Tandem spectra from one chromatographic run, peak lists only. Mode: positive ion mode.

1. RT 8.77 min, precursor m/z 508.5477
S (50-100%): 166.173,178.087,221.136,226.214,226.959,229.090,284.807,292.892,297.935,325.049,336.837,339.092,365.273,371.155,420.868,422.717,430.300,435.478,460.988,487.808,489.821,506.333

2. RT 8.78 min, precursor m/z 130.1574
S (50-100%): 130.157 | W (0-15%): 86.104,109.067,111.017,115.977,124.967

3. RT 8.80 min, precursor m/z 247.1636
S (50-100%): 124.088,205.133,247.165 | M (15-50%): 87.989,181.990,211.130,222.984

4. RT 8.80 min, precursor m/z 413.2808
S (50-100%): 255.169,272.119,400.354,411.296,413.279 | M (15-50%): 173.004,182.900,184.876,192.105,212.079,252.879,261.891,268.058,275.095,340.356,342.895,357.198,358.880,368.791,373.241,411.266,411.475

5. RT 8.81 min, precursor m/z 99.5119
S (50-100%): 97.009,98.009 | M (15-50%): 82.063,88.002,88.997

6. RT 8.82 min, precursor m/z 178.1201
S (50-100%): 178.123 | M (15-50%): 116.955,122.077,135.928,136.079,143.965

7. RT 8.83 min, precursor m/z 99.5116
S (50-100%): 88.007,97.007,98.005

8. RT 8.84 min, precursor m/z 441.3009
S (50-100%): 439.504,441.297 | M (15-50%): 81.069,115.079,129.048,190.900,193.828,209.102,217.905,235.114,240.152,240.929,250.120,273.153,275.138,316.147,324.805,357.315,383.776,410.271,435.358,438.500

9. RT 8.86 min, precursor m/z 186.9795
S (50-100%): 116.951,128.963,129.971,145.958,163.962 | M (15-50%): 103.945,117.959,117.976,118.965,118.989,119.977,120.975,121.972,126.964,142.994,148.087,165.964,166.030,168.911,181.976,182.978 | W (0-15%): 141.978

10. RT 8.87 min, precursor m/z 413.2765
S (50-100%): 85.100,95.089,151.075,172.103,206.089,237.103,242.155,242.839,244.214,245.125,263.134,271.736,281.079,328.945,383.803,388.977,391.293,395.382,401.273,411.278,411.314 | M (15-50%): 173.979

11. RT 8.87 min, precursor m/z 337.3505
S (50-100%): 124.091,155.104,156.136,168.036,180.956,184.182,185.030,195.949,203.994,253.876,265.099,267.262,268.016,269.075,293.876,319.297,321.314,335.171,335.216 | M (15-50%): 177.982,198.111,204.920

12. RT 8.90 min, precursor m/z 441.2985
S (50-100%): 439.506,441.300 | M (15-50%): 438.503 | W (0-15%): 87.981,107.964,109.115,162.907,162.978,269.105,305.049,316.165,330.906,349.810,364.130,382.181,387.112,412.808,422.440,428.340,438.345,439.220,439.282

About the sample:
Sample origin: Homo sapiens
MS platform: maXis
Method: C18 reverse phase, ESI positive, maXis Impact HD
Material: skin swab, pinky finger
Extract: ethanol-water (1:1)
Project: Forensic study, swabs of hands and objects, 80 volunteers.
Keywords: Forensic, Objects, Human habitat, Hands, Skin, Swab
MassIVE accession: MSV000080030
